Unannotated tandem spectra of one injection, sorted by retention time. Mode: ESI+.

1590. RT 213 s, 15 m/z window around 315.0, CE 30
>10% at m/z 107.049, 259.084, 275.057, 277.096, 288.065, 289.067, 302.081, 303.083.
<10% at m/z 51.941, 81.071, 93.037, 131.049, 151.056, 163.039, 201.021, 228.009, 241.074, 242.024, 270.056, 290.069, 303.120, 304.086.

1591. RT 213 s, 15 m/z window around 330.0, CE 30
>10% at m/z 79.022, 93.037, 182.096, 201.020, 239.036, 244.974, 257.047, 275.057, 276.060, 301.046, 323.074.
<10% at m/z 72.938, 90.948, 95.061, 98.984, 174.091, 226.963, 274.060, 288.066, 293.068, 316.060, 329.010.

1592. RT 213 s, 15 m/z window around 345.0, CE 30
>10% at m/z 58.066, 95.049, 128.062, 188.107, 189.110, 215.070, 332.128, 342.263.
<10% at m/z 91.054, 93.037, 118.065, 121.028, 123.117, 136.076, 143.085, 170.096, 175.039, 187.075, 197.059, 201.054, 216.073, 343.267.

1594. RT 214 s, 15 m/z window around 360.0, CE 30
>10% at m/z 91.761, 93.037, 93.070, 95.086, 105.034, 107.049, 121.101, 131.049, 143.061, 161.071, 174.055, 174.091, 188.949, 215.070, 275.058, 313.118, 329.007, 335.036, 347.021, 353.149, 356.146, 358.128.

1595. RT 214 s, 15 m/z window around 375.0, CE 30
>10% at m/z 69.045, 131.049, 210.089, 251.070, 279.065, 372.120, 373.123.
<10% at m/z 58.066, 72.938, 79.021, 103.054, 104.071, 105.034, 107.049, 121.028, 174.091, 188.106, 201.020, 275.057, 368.128, 374.125, 374.982.

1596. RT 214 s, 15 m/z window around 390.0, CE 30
>10% at m/z 57.070, 71.086, 91.756, 95.086, 105.034, 107.049, 112.112, 121.028, 131.049, 149.023, 167.034, 241.075, 251.071, 259.086, 275.056, 276.061, 277.097, 283.083, 284.087, 374.981, 390.157.
<10% at m/z 72.938.

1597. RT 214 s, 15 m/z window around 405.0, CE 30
>10% at m/z 104.071, 105.034, 115.054, 131.049, 132.102, 143.049, 174.091, 187.039, 191.118, 201.021, 219.065, 220.067, 228.065, 251.070, 257.047, 275.057, 279.065, 405.099.
<10% at m/z 121.029, 239.036, 276.061, 293.069.

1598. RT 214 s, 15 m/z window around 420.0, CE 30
>10% at m/z 57.071, 71.086, 85.102, 90.948, 105.034, 121.028, 127.148, 149.023, 174.091, 201.020, 205.093, 225.098, 243.108, 257.047, 261.118, 275.057, 276.061, 290.080, 293.069, 321.076, 409.208, 417.095.

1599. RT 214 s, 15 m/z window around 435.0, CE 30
>10% at m/z 105.034, 121.028, 132.102, 187.039, 228.065, 245.097, 263.071, 263.105, 265.086, 267.065, 275.061, 303.065, 321.075, 322.077, 365.189, 411.195, 412.199, 417.096, 418.100, 429.206, 430.212, 435.107.

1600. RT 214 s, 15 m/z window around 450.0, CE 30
>10% at m/z 69.034, 105.034, 149.023, 174.092, 188.107, 199.026, 201.054, 203.060, 241.074, 259.085, 260.089, 273.062, 275.057, 277.096, 278.099, 288.066, 428.133, 436.153, 437.158, 443.194, 444.198, 445.161.

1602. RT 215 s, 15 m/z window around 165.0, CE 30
>10% at m/z 105.070, 115.054, 117.070, 161.060, 162.063.
<10% at m/z 55.055, 69.071, 79.055, 81.070, 84.960, 91.055, 93.070, 95.086, 97.065, 97.102, 107.086, 109.065, 111.117, 121.101, 137.060, 139.111, 163.039.

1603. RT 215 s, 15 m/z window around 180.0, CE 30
>10% at m/z 55.055, 61.011, 67.055, 69.071, 79.022, 79.055, 81.070, 83.050, 93.070, 95.086, 97.065, 97.102, 107.086, 121.101, 132.959, 134.956, 139.112, 150.951, 152.967, 168.961, 174.091, 180.102.

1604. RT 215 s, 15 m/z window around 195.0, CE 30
>10% at m/z 55.055, 67.055, 69.071, 74.097, 79.055, 81.070, 83.050, 89.060, 91.055, 93.070, 95.086, 97.065, 97.102, 107.086, 111.117, 121.101, 131.085, 139.112, 149.096, 188.107, 189.110, 194.117.

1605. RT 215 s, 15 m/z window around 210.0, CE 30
>10% at m/z 67.055, 69.071, 72.938, 81.070, 93.070, 95.050, 95.086, 97.065, 97.102, 107.086, 121.102, 134.956, 139.111, 141.000, 152.966, 158.028, 177.956, 179.001, 191.125, 202.964, 209.136, 210.139.

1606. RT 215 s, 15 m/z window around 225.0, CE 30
>10% at m/z 93.070, 95.050, 131.049, 139.112, 219.065, 224.128, 225.110.
<10% at m/z 58.066, 90.977, 115.054, 121.065, 121.101, 141.000, 143.049, 160.052, 165.055, 178.123, 187.039, 192.961, 207.029, 217.144, 225.132.

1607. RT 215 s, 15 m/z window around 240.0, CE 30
>10% at m/z 58.066, 72.938, 81.070, 90.948, 107.049, 123.044, 123.117, 131.049, 133.065, 203.059, 226.894.
<10% at m/z 56.966, 84.081, 84.960, 89.060, 95.086, 103.055, 105.070, 185.048, 201.021, 208.883, 239.069.

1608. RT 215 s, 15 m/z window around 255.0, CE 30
>10% at m/z 72.937, 90.947, 121.027, 128.963, 131.049, 144.958, 146.974, 159.009, 162.969, 174.988, 178.946, 183.010, 189.004, 196.956, 201.021, 207.081, 219.030, 227.085, 239.036, 245.096, 251.070, 252.073.

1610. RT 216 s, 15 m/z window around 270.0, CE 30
>10% at m/z 107.049, 169.049, 268.096.
<10% at m/z 108.053, 109.029, 131.049, 201.021, 209.084, 218.868, 257.047, 269.099.

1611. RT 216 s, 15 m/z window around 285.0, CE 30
>10% at m/z 105.034, 121.028, 131.049, 201.020, 219.065, 251.070, 252.073, 275.057, 276.061.
<10% at m/z 51.941, 55.935, 72.938, 90.948, 173.060, 191.034, 218.868, 220.068, 239.036, 257.047, 273.062, 279.061, 283.262.

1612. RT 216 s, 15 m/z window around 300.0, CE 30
>10% at m/z 51.941, 61.011, 69.071, 81.071, 90.948, 95.086, 105.034, 149.023, 208.883, 218.869, 226.894, 228.066, 236.878, 254.888, 255.064, 257.047, 268.904, 275.058, 277.096, 288.066, 289.072, 297.074.

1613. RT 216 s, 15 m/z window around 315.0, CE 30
>10% at m/z 55.055, 67.935, 77.042, 93.037, 107.049, 107.085, 174.091, 175.039, 187.039, 213.055, 218.869, 219.066, 255.065, 256.068, 259.085, 275.057, 277.095, 288.066, 289.068, 297.079, 302.081, 303.084.

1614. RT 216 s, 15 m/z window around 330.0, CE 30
>10% at m/z 79.022, 93.037, 95.061, 98.985, 182.096, 275.057, 301.046, 302.050, 323.074, 325.293, 329.011.
<10% at m/z 51.941, 75.027, 89.060, 121.040, 174.092, 201.021, 226.964, 239.037, 244.974, 257.047, 276.061.

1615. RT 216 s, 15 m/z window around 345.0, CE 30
>10% at m/z 128.062, 188.107, 189.110, 215.070, 332.127.
<10% at m/z 91.054, 95.049, 118.065, 121.029, 130.065, 132.080, 136.076, 143.085, 153.070, 170.097, 175.039, 187.075, 197.059, 201.054, 216.073, 241.073, 333.129.

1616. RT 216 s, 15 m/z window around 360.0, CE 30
>10% at m/z 81.070, 91.055, 105.034, 107.049, 131.049, 137.059, 143.060, 161.071, 174.091, 175.039, 188.106, 189.110, 190.112, 201.091, 218.079, 275.057, 313.118, 343.200, 346.144, 347.019, 353.147, 356.147.

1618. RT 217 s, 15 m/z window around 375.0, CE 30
>10% at m/z 188.106, 210.089, 251.070, 279.066, 372.120, 373.124.
<10% at m/z 51.941, 69.045, 72.938, 81.070, 101.060, 104.071, 105.034, 107.049, 121.028, 131.049, 174.091, 211.092, 215.071, 275.057, 350.139, 354.106.

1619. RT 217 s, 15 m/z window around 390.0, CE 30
>10% at m/z 57.071, 70.066, 71.086, 89.060, 105.034, 107.049, 112.112, 121.029, 124.970, 131.049, 149.023, 167.034, 173.071, 188.107, 251.071, 275.059, 283.082, 284.085, 290.128.
<10% at m/z 84.081, 123.081, 174.092.

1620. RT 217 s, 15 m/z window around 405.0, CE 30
>10% at m/z 51.941, 72.938, 83.086, 104.071, 105.034, 115.055, 117.481, 131.049, 132.102, 143.049, 174.091, 187.039, 191.118, 192.122, 201.019, 219.065, 220.069, 228.066, 251.070, 275.056, 279.064, 283.083.

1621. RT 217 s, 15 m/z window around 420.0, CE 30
>10% at m/z 57.071, 71.086, 85.102, 91.755, 95.086, 105.034, 121.028, 127.148, 149.023, 174.091, 243.108, 261.118, 275.057, 290.078, 417.097, 418.126.
<10% at m/z 69.071, 109.102, 167.033, 291.084, 293.176, 336.805.

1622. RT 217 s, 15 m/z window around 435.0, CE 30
>10% at m/z 86.097, 91.055, 98.985, 105.034, 121.028, 132.102, 145.065, 174.091, 191.085, 228.066, 247.074, 251.070, 263.070, 265.086, 303.065, 305.127, 306.136, 321.074, 417.096, 418.102, 429.209, 435.107.

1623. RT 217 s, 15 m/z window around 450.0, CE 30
>10% at m/z 188.107, 189.110, 428.135.
<10% at m/z 70.066, 98.061, 105.034, 121.029, 130.065, 149.023, 170.097, 174.091, 201.055, 222.092, 241.076, 259.086, 264.102, 277.097, 336.803, 429.140, 436.155, 443.193, 445.159.

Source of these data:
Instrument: Thermo Q Exactive Orbitrap
Study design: Affinity purification of His-tagged E. coli essential enzymes and transcription factors overexpressed in E. coli, followed by LC-MS of co-purified endogenous small molecule ligands. Each bait protein was pulled down from cells grown in terrific broth, with standard mixes run for compound identification.
This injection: material: small molecule standard mixes; method: positive ion mode, C18 reversed phase; run type: standard; pulldowngroup: standards; sample source: standards (STD)
Data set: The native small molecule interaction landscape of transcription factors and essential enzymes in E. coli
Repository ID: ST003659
